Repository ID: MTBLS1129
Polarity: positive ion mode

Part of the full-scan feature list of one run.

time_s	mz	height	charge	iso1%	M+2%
200	664.678	6.7e3	-	-	-
200	752.405	5.2e3	-	-	-
200	767.158	4.9e3	-	-	-
200	846.171	2.6e4	-	-	-
200	651.136	1.7e4	-	-	-
200	650.980	1.6e4	-	-	-
200	766.863	1.5e4	-	-	-
200	830.510	1.5e4	-	-	-
200	939.741	1.3e4	3	98	-
200	769.617	1.3e4	-	-	-
200	906.105	1.2e4	-	-	-
200	905.917	1.1e4	-	-	-
200	940.191	1.0e4	-	-	-
200	846.468	8.8e3	-	-	-
200	714.737	6.1e3	-	-	-
200	779.705	5.7e3	-	-	-
200	846.572	5.2e3	-	-	-
200	664.812	4.8e3	-	-	-
200	996.814	4.5e3	-	-	-
200	952.516	4.5e3	-	-	-
200	705.479	1.7e4	-	-	-
200	598.316	9.5e3	2	65	-
200	346.201	7.4e3	-	-	-
200	996.400	7.1e3	-	-	-
200	651.285	6.8e3	-	-	-
200	689.020	5.5e3	3	86	-
200	952.632	5.0e3	-	-	-
201	846.066	2.7e4	-	-	-
201	939.628	7.4e3	3	199	-
201	772.613	4.6e3	-	-	-
201	536.783	1.4e4	2	37	-
201	712.158	9.7e3	-	-	-
201	940.179	7.7e3	-	-	-
201	738.136	7.5e3	-	-	-
201	737.890	4.7e3	2	143	-
201	255.942	1.4e4	-	-	-
202	218.148	5.5e3	-	-	-
202	478.252	5.3e3	-	-	-
202	594.549	1.2e4	2	40	-
202	792.400	5.6e3	3	77	-
